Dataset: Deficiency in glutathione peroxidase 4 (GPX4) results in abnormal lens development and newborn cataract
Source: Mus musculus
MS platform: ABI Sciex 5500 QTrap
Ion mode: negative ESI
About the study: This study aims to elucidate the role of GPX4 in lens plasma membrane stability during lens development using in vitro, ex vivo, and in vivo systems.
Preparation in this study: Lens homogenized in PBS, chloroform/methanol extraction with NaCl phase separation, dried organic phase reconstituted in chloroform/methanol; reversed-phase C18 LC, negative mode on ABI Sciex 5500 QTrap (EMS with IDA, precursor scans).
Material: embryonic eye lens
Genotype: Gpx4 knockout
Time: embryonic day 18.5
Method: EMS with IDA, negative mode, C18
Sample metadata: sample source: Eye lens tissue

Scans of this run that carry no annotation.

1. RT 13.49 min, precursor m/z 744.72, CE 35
254.65 <90.1> | 280.63 <100.0> | 282.72 <13.3> | 433.41 <3.4> | 440.28 <3.9> | 448.32 <5.1> | 462.03 <15.9> | 464.47 <4.3> | 479.86 <9.0> | 505.92 <10.3>

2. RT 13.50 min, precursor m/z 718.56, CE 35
254.59 <100.0> | 362.59 <8.9> | 382.42 <3.7> | 394.94 <11.9> | 494.49 <11.9>

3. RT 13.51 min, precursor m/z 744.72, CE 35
223.46 <6.2> | 254.63 <73.3> | 280.56 <100.0> | 282.66 <7.3> | 381.27 <3.9> | 461.67 <4.6> | 479.82 <3.5> | 505.88 <6.2> | 538.37 <4.6>

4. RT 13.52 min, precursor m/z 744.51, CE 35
254.77 <97.8> | 280.63 <100.0> | 281.57 <11.1> | 381.27 <3.3>

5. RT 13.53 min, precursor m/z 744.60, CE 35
254.49 <64.2> | 280.62 <100.0> | 282.62 <6.9> | 308.94 <11.8> | 434.41 <3.9> | 458.19 <3.4> | 479.77 <14.7> | 488.44 <4.9> | 500.61 <4.9> | 505.89 <5.4> | 564.72 <3.9> | 744.26 <25.0>

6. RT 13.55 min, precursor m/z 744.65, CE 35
223.54 <3.6> | 254.48 <40.7> | 255.11 <40.0> | 280.62 <100.0> | 281.84 <7.1> | 282.66 <7.9> | 479.68 <19.3> | 505.80 <20.0> | 664.59 <4.3> | 744.26 <45.0>

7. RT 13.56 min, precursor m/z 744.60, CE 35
254.64 <36.0> | 280.58 <100.0> | 394.26 <8.0> | 432.42 <16.0> | 460.42 <8.0> | 488.46 <4.0>

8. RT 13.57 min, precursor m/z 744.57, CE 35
254.55 <52.2> | 280.61 <100.0> | 282.45 <4.3> | 308.31 <4.3> | 507.45 <4.3>

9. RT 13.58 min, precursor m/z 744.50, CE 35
254.59 <47.5> | 280.56 <100.0> | 282.71 <18.3>

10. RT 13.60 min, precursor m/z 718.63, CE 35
254.54 <100.0> | 302.69 <4.7> | 386.50 <5.1> | 402.84 <3.0> | 461.54 <3.4> | 479.66 <23.0> | 486.57 <5.4> | 534.43 <3.4> | 638.55 <7.4> | 658.60 <14.9> | 698.62 <6.8> | 718.26 <17.2> | 718.74 <3.7>

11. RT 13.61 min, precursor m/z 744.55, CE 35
254.61 <76.4> | 280.50 <100.0> | 281.56 <3.0> | 282.51 <15.8> | 460.34 <6.1> | 479.80 <21.2> | 505.89 <4.8>

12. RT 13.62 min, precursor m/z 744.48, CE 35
254.61 <78.1> | 280.53 <100.0> | 281.71 <4.0> | 282.58 <10.9> | 454.32 <4.4> | 479.74 <4.7> | 505.85 <9.5> | 522.18 <4.4> | 744.13 <28.8>

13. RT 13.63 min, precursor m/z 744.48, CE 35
254.61 <55.3> | 280.69 <100.0> | 281.48 <22.7> | 282.61 <12.7> | 308.61 <14.0> | 374.61 <4.0> | 479.72 <34.7> | 487.77 <9.3> | 505.77 <18.7> | 559.55 <4.7> | 744.18 <68.0>

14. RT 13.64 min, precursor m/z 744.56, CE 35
254.63 <100.0> | 280.56 <77.6> | 282.94 <17.6> | 308.74 <5.9> | 380.40 <4.7> | 392.43 <3.5> | 488.54 <7.1>

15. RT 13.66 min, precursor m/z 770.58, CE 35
280.68 <100.0> | 281.68 <6.6> | 306.47 <59.2> | 308.86 <14.5> | 374.30 <6.6> | 394.44 <5.3> | 396.58 <6.6> | 406.17 <3.9> | 446.37 <3.9> | 454.38 <5.3> | 505.94 <23.7> | 526.46 <6.6> | 718.56 <11.8> | 770.64 <5.3>

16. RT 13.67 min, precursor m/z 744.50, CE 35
254.64 <44.5> | 280.56 <100.0> | 282.70 <13.1> | 384.34 <3.6>

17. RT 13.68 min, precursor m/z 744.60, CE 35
252.96 <18.8> | 254.66 <91.7> | 280.61 <100.0> | 282.63 <4.9> | 450.63 <5.6> | 461.76 <5.6> | 479.86 <22.9> | 744.23 <31.2>

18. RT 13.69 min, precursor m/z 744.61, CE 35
254.50 <19.0> | 254.98 <15.2> | 280.63 <100.0> | 281.88 <15.2> | 282.96 <11.4> | 421.11 <3.8> | 508.65 <3.8> | 513.54 <5.1> | 744.50 <5.1>

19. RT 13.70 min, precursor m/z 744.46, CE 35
254.63 <49.3> | 280.71 <100.0> | 282.03 <3.6> | 363.19 <3.1> | 479.66 <22.9> | 744.22 <17.9>

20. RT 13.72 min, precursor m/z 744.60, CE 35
254.50 <55.1> | 255.10 <5.1> | 280.54 <100.0> | 282.71 <24.4> | 300.66 <7.7> | 348.45 <3.8> | 446.43 <3.8>

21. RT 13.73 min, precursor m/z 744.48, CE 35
254.64 <39.6> | 280.68 <100.0> | 281.76 <11.9> | 282.82 <9.0> | 419.06 <3.7> | 479.78 <8.2> | 505.89 <14.2> | 542.64 <15.7> | 744.25 <28.4>

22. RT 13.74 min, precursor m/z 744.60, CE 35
254.70 <72.9> | 280.63 <100.0> | 282.65 <34.7> | 412.30 <6.2> | 479.78 <12.5> | 505.97 <6.9>

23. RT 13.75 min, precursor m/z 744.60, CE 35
254.51 <88.7> | 280.49 <100.0> | 360.37 <6.0> | 426.46 <3.8> | 455.54 <7.5> | 480.42 <12.0>

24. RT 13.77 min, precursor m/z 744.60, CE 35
254.67 <39.1> | 280.72 <100.0> | 282.56 <20.5> | 283.05 <3.8> | 312.51 <4.5> | 394.35 <5.1> | 450.36 <5.8>

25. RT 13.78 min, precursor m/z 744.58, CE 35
252.53 <15.5> | 254.62 <100.0> | 280.64 <92.2> | 282.69 <14.0> | 390.14 <7.8> | 479.64 <11.6> | 482.62 <3.1> | 744.20 <24.0>

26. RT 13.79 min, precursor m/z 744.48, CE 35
254.55 <81.1> | 280.58 <100.0> | 281.61 <44.8> | 282.47 <24.1> | 509.49 <5.2>

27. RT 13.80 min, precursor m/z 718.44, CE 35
254.56 <100.0> | 256.17 <7.1> | 479.80 <6.4> | 718.16 <21.5>

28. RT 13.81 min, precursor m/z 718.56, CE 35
254.61 <100.0> | 282.72 <4.1> | 461.47 <3.8> | 479.78 <12.7> | 698.61 <4.1>

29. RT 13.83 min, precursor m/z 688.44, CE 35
340.61 <41.7> | 348.46 <37.5> | 350.33 <50.0> | 352.37 <41.7> | 402.34 <37.5> | 406.66 <41.7> | 408.57 <37.5> | 463.48 <83.3> | 485.14 <66.7> | 504.50 <45.8> | 522.40 <83.3> | 524.52 <70.8> | 525.49 <100.0> | 688.60 <62.5>

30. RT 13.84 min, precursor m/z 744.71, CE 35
252.45 <6.2> | 254.61 <53.5> | 280.58 <100.0> | 282.76 <7.6> | 376.39 <6.9> | 396.38 <4.2> | 460.51 <4.2> | 479.75 <36.1> | 500.43 <4.9> | 518.46 <8.3> | 624.75 <10.4> | 644.70 <8.3> | 744.38 <62.5>
